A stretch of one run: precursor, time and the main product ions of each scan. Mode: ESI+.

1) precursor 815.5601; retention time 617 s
	117.091; 1
	157.104; 1
	175.133; 1
	186.124; 1
	389.251; 1
	447.293; 1
	505.336; 1
	563.376; 2
	564.381; 1
	621.417; 2
	679.462; 1
	680.464; 1
	737.503; 1
	795.545; 1
	815.560; 100

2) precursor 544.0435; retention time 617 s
	117.091; 41
	175.132; 20
	233.174; 18
	313.200; 32
	331.208; 42
	351.227; 31
	371.237; 29
	380.248; 40
	380.748; 18
	389.251; 96
	390.255; 24
	409.267; 54
	409.770; 21
	429.283; 17
	438.287; 52
	438.786; 20
	447.293; 100
	448.297; 23
	467.311; 33
	467.811; 17
	496.329; 17
	505.334; 58

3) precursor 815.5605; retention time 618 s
	117.091; 1
	157.104; 1
	175.133; 1
	186.124; 1
	389.252; 1
	447.293; 2
	505.335; 2
	563.376; 2
	621.419; 2
	622.423; 1
	679.460; 1
	680.465; 1
	737.502; 1
	795.542; 1
	815.561; 100

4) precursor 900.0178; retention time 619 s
	815.560; 100
	816.061; 92
	816.563; 51
	817.065; 18
	817.567; 6

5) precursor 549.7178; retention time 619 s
	150.056; 44
	174.071; 29
	203.091; 27
	232.112; 21
	249.062; 22
	261.135; 24
	307.102; 24
	313.202; 36
	331.208; 57
	342.221; 18
	351.222; 29
	371.242; 24
	380.247; 39
	389.253; 78
	409.265; 38
	429.282; 27
	438.286; 39
	447.294; 100
	448.303; 22
	505.337; 83
	506.342; 21

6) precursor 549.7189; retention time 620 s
	115.079; 22
	117.092; 58
	150.056; 36
	155.074; 20
	174.071; 19
	175.130; 28
	203.095; 37
	232.116; 28
	249.068; 19
	313.201; 26
	331.213; 36
	380.245; 31
	389.250; 62
	409.265; 37
	438.289; 26
	447.292; 100
	448.307; 29
	505.332; 70
	506.342; 24

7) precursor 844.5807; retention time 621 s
	117.091; 2
	157.104; 1
	175.131; 1
	186.125; 2
	233.174; 1
	331.210; 1
	389.253; 1
	447.294; 2
	505.335; 2
	506.337; 1
	563.376; 2
	564.381; 1
	621.420; 2
	679.458; 2
	680.468; 1
	737.503; 1
	738.505; 1
	795.548; 1
	815.561; 2
	816.064; 3
	816.573; 1
	844.581; 100

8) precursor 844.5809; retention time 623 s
	117.092; 1
	157.104; 1
	175.133; 1
	186.124; 1
	215.144; 1
	233.175; 1
	331.211; 1
	389.251; 2
	447.293; 2
	505.336; 2
	506.336; 1
	563.378; 2
	564.379; 1
	621.418; 2
	622.423; 1
	679.460; 2
	680.465; 1
	737.500; 2
	738.509; 1
	795.544; 1
	844.581; 100

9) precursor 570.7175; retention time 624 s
	186.125; 1
	371.240; 1
	380.250; 1
	389.250; 2
	438.289; 1
	447.294; 2
	448.300; 1
	467.314; 1
	487.321; 1
	496.330; 1
	505.333; 2
	506.337; 1
	563.376; 1
	564.380; 1
	570.718; 100

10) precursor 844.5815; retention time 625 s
	117.091; 1
	157.103; 1
	175.133; 1
	186.124; 1
	215.145; 1
	233.174; 1
	389.251; 1
	447.293; 2
	505.336; 2
	563.376; 2
	564.380; 1
	621.419; 2
	622.422; 1
	679.461; 2
	680.465; 1
	737.503; 2
	738.505; 1
	795.544; 1
	844.582; 100

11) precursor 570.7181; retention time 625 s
	117.091; 1
	313.198; 1
	380.245; 1
	389.253; 1
	409.267; 1
	438.287; 1
	447.294; 2
	467.310; 1
	505.336; 2
	506.337; 1
	563.378; 2
	570.718; 100

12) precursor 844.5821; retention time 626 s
	117.091; 1
	157.104; 1
	175.133; 1
	186.124; 1
	389.252; 1
	447.293; 1
	505.335; 2
	563.378; 2
	564.380; 1
	621.419; 2
	622.423; 1
	679.462; 2
	680.464; 1
	737.503; 1
	738.506; 1
	795.545; 1
	844.582; 100

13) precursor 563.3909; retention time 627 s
	117.091; 41
	175.133; 29
	313.198; 34
	331.210; 32
	342.220; 18
	351.225; 31
	371.241; 28
	380.246; 54
	380.748; 28
	389.251; 86
	409.266; 60
	409.769; 27
	429.284; 21
	438.288; 55
	438.789; 32
	447.293; 100
	448.298; 21
	467.309; 40
	467.811; 24
	496.331; 28
	505.336; 62
	525.349; 19

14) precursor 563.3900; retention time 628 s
	117.091; 34
	157.103; 17
	175.133; 27
	313.199; 33
	331.211; 28
	351.225; 28
	371.241; 30
	380.246; 57
	380.747; 25
	389.252; 83
	390.253; 18
	409.267; 65
	409.769; 29
	429.282; 17
	438.289; 52
	438.790; 24
	447.293; 100
	448.299; 24
	467.308; 46
	467.812; 20
	496.332; 28
	505.336; 60

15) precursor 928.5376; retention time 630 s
	844.581; 100
	845.083; 100
	845.584; 56
	846.086; 22
	846.587; 7

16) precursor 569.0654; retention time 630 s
	117.089; 31
	174.071; 23
	175.133; 23
	203.093; 22
	232.114; 22
	313.196; 36
	331.208; 27
	371.238; 31
	380.243; 31
	380.750; 21
	389.250; 77
	409.268; 45
	438.285; 36
	438.790; 22
	447.292; 95
	448.296; 27
	467.307; 28
	496.332; 23
	505.336; 91
	506.340; 21
	563.377; 100
	564.379; 24

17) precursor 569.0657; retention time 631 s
	117.090; 21
	174.073; 17
	175.133; 26
	203.090; 19
	232.113; 18
	313.200; 25
	331.210; 24
	342.220; 18
	351.228; 16
	371.242; 23
	380.244; 29
	389.251; 65
	409.268; 37
	409.769; 21
	438.289; 26
	447.295; 100
	448.296; 29
	467.306; 33
	505.333; 72
	506.337; 22
	563.376; 62
	564.374; 22

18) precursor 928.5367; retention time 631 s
	844.581; 100
	845.083; 98
	845.584; 55
	846.087; 23
	846.588; 7

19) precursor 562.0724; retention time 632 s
	117.091; 44
	175.134; 24
	313.199; 40
	331.209; 38
	342.220; 21
	351.225; 32
	371.241; 34
	380.246; 54
	380.747; 21
	389.250; 91
	390.253; 17
	409.267; 72
	409.769; 28
	438.286; 55
	438.789; 26
	447.292; 100
	448.295; 24
	467.308; 47
	467.810; 23
	496.329; 32
	496.833; 17
	505.335; 58

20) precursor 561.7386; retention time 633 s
	117.092; 37
	175.132; 20
	313.198; 41
	331.209; 29
	342.221; 20
	351.224; 29
	371.241; 34
	380.247; 51
	380.746; 20
	389.251; 87
	390.257; 19
	409.268; 67
	409.771; 32
	438.288; 50
	438.790; 26
	447.294; 100
	448.297; 26
	467.308; 45
	467.809; 26
	496.335; 25
	505.336; 54
	525.352; 19

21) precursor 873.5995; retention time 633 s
	117.092; 1
	157.106; 1
	175.133; 2
	186.125; 2
	215.146; 1
	244.165; 1
	389.250; 2
	447.294; 3
	505.335; 2
	563.380; 2
	621.419; 3
	622.420; 1
	679.461; 3
	680.463; 1
	737.502; 2
	795.542; 2
	844.583; 3
	845.083; 3
	845.585; 2
	846.082; 1
	853.583; 1
	873.601; 100

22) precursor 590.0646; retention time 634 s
	99.082; 1
	117.090; 1
	331.215; 1
	371.243; 1
	380.243; 1
	389.253; 2
	409.268; 1
	438.285; 1
	447.294; 3
	467.305; 1
	467.811; 1
	496.333; 1
	505.334; 2
	525.342; 1
	563.376; 2
	570.715; 1
	588.563; 1
	590.065; 100

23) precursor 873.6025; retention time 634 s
	117.091; 1
	157.105; 1
	157.122; 1
	175.133; 1
	186.124; 1
	233.174; 1
	389.251; 2
	447.293; 2
	505.336; 2
	563.376; 2
	564.382; 1
	621.420; 2
	622.425; 1
	679.461; 3
	680.462; 1
	737.502; 2
	738.506; 1
	795.546; 2
	844.582; 1
	845.082; 1
	853.586; 1
	873.602; 100

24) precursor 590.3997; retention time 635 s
	331.212; 1
	371.244; 1
	380.251; 1
	389.250; 2
	409.270; 1
	438.288; 1
	447.293; 2
	448.293; 1
	467.310; 1
	487.325; 1
	496.328; 1
	505.335; 2
	563.378; 2
	564.382; 1
	590.400; 100

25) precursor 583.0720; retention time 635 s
	117.091; 48
	175.132; 27
	186.123; 19
	313.200; 30
	331.209; 26
	351.225; 33
	371.239; 27
	380.247; 58
	380.747; 23
	389.253; 68
	409.267; 61
	409.769; 22
	429.281; 22
	438.287; 64
	438.789; 31
	447.293; 100
	448.294; 18
	467.308; 55
	467.811; 26
	496.331; 32
	505.334; 61
	563.376; 44

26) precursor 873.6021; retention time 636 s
	117.091; 1
	157.104; 1
	157.122; 1
	175.133; 1
	186.124; 1
	215.144; 1
	233.175; 1
	389.251; 1
	447.293; 2
	505.335; 2
	563.376; 2
	564.381; 1
	621.419; 2
	622.422; 1
	679.461; 2
	680.465; 1
	737.503; 2
	738.506; 1
	795.544; 1
	796.548; 1
	853.587; 1
	873.602; 100

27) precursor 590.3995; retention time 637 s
	117.092; 1
	175.133; 1
	313.198; 1
	331.210; 1
	351.227; 1
	380.244; 1
	389.251; 2
	409.267; 1
	409.769; 1
	438.288; 1
	447.293; 2
	467.310; 1
	496.335; 1
	505.336; 2
	506.337; 1
	563.378; 2
	564.380; 1
	590.399; 100

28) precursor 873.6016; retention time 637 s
	117.091; 1
	157.104; 1
	175.133; 1
	186.124; 1
	233.174; 1
	389.251; 1
	447.294; 1
	505.335; 2
	563.377; 2
	564.379; 1
	621.419; 2
	622.421; 1
	679.461; 2
	680.463; 1
	737.502; 2
	738.505; 1
	795.545; 1
	796.548; 1
	853.586; 1
	873.602; 100

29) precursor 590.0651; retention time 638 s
	117.092; 1
	175.134; 1
	313.198; 1
	331.209; 1
	351.226; 1
	371.240; 1
	380.246; 1
	389.251; 2
	409.266; 1
	438.287; 1
	447.292; 2
	467.309; 1
	467.808; 1
	496.330; 1
	505.334; 2
	506.337; 1
	563.377; 2
	564.380; 1
	590.065; 100

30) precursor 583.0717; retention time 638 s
	117.091; 37
	175.133; 25
	313.198; 37
	331.209; 28
	351.226; 36
	371.242; 29
	380.246; 63
	380.748; 26
	389.251; 87
	409.267; 76
	409.769; 32
	429.283; 20
	438.288; 67
	438.789; 35
	447.293; 100
	448.298; 25
	467.309; 57
	467.810; 29
	496.330; 33
	505.336; 66
	525.351; 18
	563.377; 42

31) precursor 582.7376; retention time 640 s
	117.091; 38
	175.133; 29
	186.124; 20
	313.199; 31
	331.209; 26
	342.220; 21
	351.225; 34
	371.241; 27
	380.246; 59
	380.749; 24
	389.251; 78
	409.267; 72
	409.769; 30
	438.288; 67
	438.790; 32
	447.293; 100
	448.297; 22
	467.309; 47
	467.810; 28
	496.330; 33
	505.336; 58
	563.377; 40

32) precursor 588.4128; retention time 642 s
	117.091; 35
	157.106; 22
	174.072; 21
	175.132; 21
	313.200; 36
	331.210; 29
	351.226; 24
	371.239; 23
	380.247; 38
	389.252; 90
	409.266; 47
	409.769; 24
	438.289; 53
	438.789; 23
	447.292; 100
	448.296; 26
	467.309; 41
	496.328; 26
	505.336; 88
	506.336; 26
	563.377; 90
	564.380; 27

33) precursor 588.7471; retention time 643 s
	117.091; 34
	175.134; 21
	232.114; 23
	313.198; 30
	331.208; 24
	351.225; 23
	371.240; 23
	380.246; 44
	389.250; 70
	409.268; 43
	429.281; 19
	438.288; 39
	438.789; 22
	447.293; 100
	448.295; 20
	467.309; 35
	467.809; 22
	496.330; 27
	505.335; 71
	506.336; 26
	563.378; 73
	564.383; 30

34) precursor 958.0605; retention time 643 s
	873.602; 100
	874.103; 98
	874.605; 53
	875.107; 23
	875.607; 8

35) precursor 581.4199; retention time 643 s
	117.091; 35
	175.133; 29
	313.198; 30
	331.209; 25
	351.225; 37
	371.241; 28
	380.246; 63
	380.748; 21
	389.251; 78
	409.267; 69
	409.768; 32
	429.282; 22
	438.287; 62
	438.789; 30
	447.293; 100
	448.298; 22
	467.309; 49
	467.811; 22
	496.330; 29
	505.335; 60
	525.351; 21
	563.377; 38

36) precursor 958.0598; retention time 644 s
	873.602; 100
	874.104; 99
	874.605; 53
	875.107; 24
	875.608; 7
	876.109; 2

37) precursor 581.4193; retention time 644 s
	117.091; 34
	175.132; 20
	313.199; 30
	331.209; 29
	351.225; 40
	371.241; 28
	380.246; 61
	380.748; 24
	389.251; 91
	390.254; 19
	409.266; 70
	409.768; 31
	429.283; 18
	438.289; 67
	438.790; 32
	447.293; 100
	448.296; 22
	467.308; 49
	467.811; 26
	496.330; 35
	505.335; 62
	563.377; 36

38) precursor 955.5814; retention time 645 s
	873.602; 100
	874.103; 100
	874.605; 49
	875.107; 19
	875.607; 5

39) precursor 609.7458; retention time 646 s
	175.131; 1
	186.124; 1
	233.176; 1
	331.211; 1
	371.242; 1
	380.249; 1
	380.754; 1
	389.251; 2
	409.266; 1
	409.773; 1
	438.289; 1
	438.782; 1
	447.292; 2
	448.298; 1
	467.309; 1
	496.335; 1
	505.338; 1
	506.337; 1
	563.378; 2
	590.068; 1
	590.401; 1
	609.747; 100

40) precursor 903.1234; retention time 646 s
	117.091; 1
	157.121; 1
	175.133; 1
	186.124; 1
	389.252; 1
	447.293; 2
	505.335; 2
	563.376; 2
	621.419; 3
	622.422; 1
	679.462; 3
	680.464; 1
	737.501; 2
	738.506; 1
	795.544; 2
	796.544; 1
	853.582; 1
	873.603; 4
	874.103; 5
	874.606; 2
	875.109; 1
	903.125; 100

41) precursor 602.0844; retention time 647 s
	117.090; 54
	175.133; 31
	186.123; 22
	313.197; 29
	331.211; 26
	351.225; 35
	371.241; 41
	380.247; 67
	389.252; 87
	409.267; 100
	409.770; 28
	429.282; 21
	438.289; 74
	438.791; 38
	447.294; 100
	448.300; 21
	467.309; 62
	467.811; 29
	496.329; 46
	505.336; 57
	525.350; 24
	563.377; 45

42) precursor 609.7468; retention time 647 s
	117.092; 1
	175.133; 1
	331.209; 1
	351.222; 1
	371.240; 1
	380.245; 1
	389.252; 2
	409.266; 1
	409.769; 1
	438.287; 1
	438.791; 1
	447.293; 2
	448.296; 1
	467.310; 1
	467.809; 1
	496.329; 1
	505.334; 2
	506.339; 1
	525.349; 1
	563.378; 2
	609.747; 100

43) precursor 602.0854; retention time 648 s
	117.091; 43
	175.133; 30
	186.125; 30
	313.199; 35
	331.209; 26
	351.225; 45
	371.240; 29
	380.247; 75
	380.748; 31
	389.251; 84
	409.267; 92
	409.768; 37
	438.288; 83
	438.789; 46
	447.293; 100
	448.296; 26
	467.308; 74
	467.811; 40
	496.329; 54
	505.335; 68
	525.351; 30
	563.377; 44

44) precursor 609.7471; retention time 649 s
	117.091; 1
	313.198; 1
	331.210; 1
	371.241; 1
	380.246; 1
	389.251; 2
	409.268; 1
	438.287; 1
	438.791; 1
	447.294; 2
	448.297; 1
	467.309; 1
	496.330; 1
	505.334; 2
	506.339; 1
	563.376; 2
	609.747; 100

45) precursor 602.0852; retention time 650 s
	117.091; 42
	175.133; 33
	186.124; 24
	313.199; 35
	331.209; 29
	342.220; 24
	351.225; 39
	371.242; 29
	380.246; 73
	380.748; 29
	389.252; 74
	409.267; 87
	409.769; 39
	438.287; 83
	438.789; 40
	447.294; 100
	467.308; 67
	467.810; 32
	496.329; 49
	505.335; 59
	525.351; 26
	563.376; 38

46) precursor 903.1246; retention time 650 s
	117.091; 1
	157.104; 1
	175.133; 1
	186.123; 1
	389.251; 1
	447.293; 1
	505.335; 1
	563.376; 1
	621.418; 2
	622.423; 1
	679.460; 2
	680.463; 1
	737.502; 2
	738.506; 1
	795.544; 1
	796.546; 1
	853.585; 1
	900.645; 1
	903.125; 100

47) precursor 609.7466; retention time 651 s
	117.091; 1
	175.133; 1
	313.200; 1
	331.210; 1
	351.226; 1
	371.241; 1
	380.246; 1
	389.251; 2
	409.268; 1
	409.770; 1
	438.289; 1
	438.789; 1
	447.292; 2
	448.296; 1
	467.311; 1
	467.812; 1
	496.329; 1
	505.336; 2
	525.352; 1
	563.377; 2
	564.380; 1
	609.747; 100

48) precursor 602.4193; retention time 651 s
	117.091; 42
	175.133; 30
	313.199; 30
	331.209; 28
	351.225; 42
	371.241; 33
	380.246; 68
	380.748; 27
	389.251; 87
	409.267; 90
	409.769; 42
	438.288; 86
	438.789; 41
	447.293; 100
	448.297; 24
	467.309; 70
	467.810; 36
	496.330; 43
	496.831; 28
	505.335; 66
	525.351; 26
	563.376; 41

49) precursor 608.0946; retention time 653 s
	117.091; 30
	175.133; 35
	313.198; 29
	331.210; 25
	351.226; 21
	371.240; 24
	380.246; 41
	380.749; 22
	389.251; 76
	409.267; 64
	409.770; 24
	438.289; 60
	438.790; 21
	447.294; 100
	448.296; 21
	467.307; 45
	496.331; 36
	505.336; 82
	506.339; 22
	525.353; 21
	563.377; 86
	564.377; 28

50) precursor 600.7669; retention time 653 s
	117.091; 42
	175.133; 30
	313.199; 35
	331.209; 29
	342.220; 23
	351.225; 43
	371.241; 30
	380.246; 67
	380.749; 28
	389.252; 85
	409.267; 90
	409.769; 37
	438.288; 86
	438.790; 42
	447.293; 100
	467.309; 75
	467.811; 33
	496.330; 48
	496.831; 25
	505.336; 64
	525.351; 30
	563.377; 38

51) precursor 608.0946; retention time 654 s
	117.091; 38
	174.072; 21
	175.134; 30
	313.199; 31
	331.210; 24
	351.225; 21
	371.240; 25
	380.246; 33
	389.252; 67
	409.266; 54
	409.768; 27
	438.288; 51
	438.789; 21
	447.293; 100
	448.296; 21
	467.309; 43
	467.809; 26
	496.329; 34
	505.336; 88
	506.337; 25
	563.378; 75
	564.380; 25

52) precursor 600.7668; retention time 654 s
	117.091; 41
	175.133; 33
	313.198; 35
	331.209; 28
	351.225; 45
	371.240; 37
	380.246; 72
	380.748; 30
	389.251; 83
	409.267; 98
	409.769; 39
	438.288; 88
	438.790; 44
	447.293; 100
	448.296; 24
	467.309; 71
	467.810; 38
	496.329; 45
	496.832; 25
	505.335; 63
	525.349; 29
	563.376; 38

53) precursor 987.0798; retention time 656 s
	902.623; 99
	903.125; 100
	903.626; 56
	904.128; 25
	904.629; 8
	905.128; 2

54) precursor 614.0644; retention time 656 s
	117.091; 8
	174.071; 7
	175.132; 5
	203.094; 4
	209.031; 4
	233.173; 4
	247.048; 5
	249.062; 6
	307.104; 4
	365.145; 4
	389.251; 7
	423.191; 5
	447.290; 9
	505.334; 10
	539.272; 4
	563.378; 9
	609.743; 9
	610.082; 21
	610.415; 91
	610.750; 100
	611.084; 41
	611.418; 10

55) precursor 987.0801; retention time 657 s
	902.623; 99
	903.125; 100
	903.627; 55
	904.127; 24
	904.630; 8
	905.130; 2

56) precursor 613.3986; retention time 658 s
	609.413; 4
	609.746; 42
	610.081; 100
	610.415; 61
	610.750; 20
	611.084; 6

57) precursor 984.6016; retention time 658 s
	902.624; 100
	903.125; 100
	903.627; 53
	904.129; 20
	904.630; 6

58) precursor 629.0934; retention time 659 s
	117.091; 1
	313.197; 1
	371.239; 1
	380.246; 2
	389.253; 2
	409.266; 2
	409.770; 1
	438.287; 1
	438.791; 1
	447.292; 2
	467.309; 2
	467.812; 1
	496.331; 1
	505.334; 2
	525.352; 1
	563.376; 2
	609.412; 2
	609.745; 2
	610.077; 1
	621.420; 2
	622.421; 1
	629.094; 100

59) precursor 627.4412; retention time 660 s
	117.091; 31
	175.132; 25
	186.125; 23
	351.227; 32
	380.244; 55
	389.251; 65
	409.267; 75
	409.768; 28
	438.289; 66
	438.789; 37
	447.293; 100
	467.310; 46
	467.810; 27
	496.328; 47
	505.336; 76
	506.337; 23
	525.351; 34
	563.376; 73
	609.748; 27
	621.421; 83
	622.425; 27
	624.035; 23

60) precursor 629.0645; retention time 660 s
	117.085; 1
	175.125; 1
	313.186; 1
	351.209; 1
	371.224; 1
	380.229; 1
	389.233; 1
	409.249; 1
	409.751; 1
	438.268; 1
	438.770; 1
	447.273; 2
	448.277; 1
	467.287; 1
	467.788; 1
	496.307; 1
	505.311; 1
	525.327; 1
	563.351; 1
	621.391; 2
	622.391; 1
	629.065; 100

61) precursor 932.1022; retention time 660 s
	117.086; 1
	157.114; 1
	175.125; 1
	186.115; 1
	389.233; 1
	447.273; 2
	505.312; 2
	563.351; 2
	621.390; 2
	622.394; 1
	679.429; 2
	680.433; 1
	737.469; 2
	738.472; 1
	795.509; 2
	796.513; 1
	853.548; 1
	902.583; 1
	903.083; 1
	911.586; 1
	929.623; 1
	932.103; 100

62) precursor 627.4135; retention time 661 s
	117.086; 34
	175.125; 32
	313.184; 25
	331.193; 25
	351.210; 28
	371.222; 24
	380.229; 46
	389.233; 76
	409.248; 65
	409.750; 26
	438.268; 65
	438.771; 28
	447.272; 100
	467.287; 58
	467.790; 26
	496.308; 44
	496.809; 30
	505.312; 88
	525.327; 28
	563.352; 81
	621.389; 92
	622.397; 29

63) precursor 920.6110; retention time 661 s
	99.076; 30
	117.086; 89
	157.097; 43
	157.115; 49
	175.125; 81
	186.116; 59
	233.164; 52
	331.195; 29
	389.233; 78
	447.273; 96
	505.313; 93
	563.351; 91
	621.391; 96
	622.393; 35
	679.430; 100
	680.434; 39
	737.469; 88
	738.472; 37
	795.508; 78
	796.511; 34
	853.546; 53
	911.587; 35

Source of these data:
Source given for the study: food fermentation metagenome
Mass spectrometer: maXis
Preparation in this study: Standard ethanol extraction; C18 reversed-phase UHPLC, Bruker maXis Impact QTOF, positive polarity LC-MS/MS.
Food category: Yeast
Extract: ethanol
Method: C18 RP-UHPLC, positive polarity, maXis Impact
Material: Belgian Abbey Yeast
Data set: GFOP - Food - Plate18 fermentedLQ
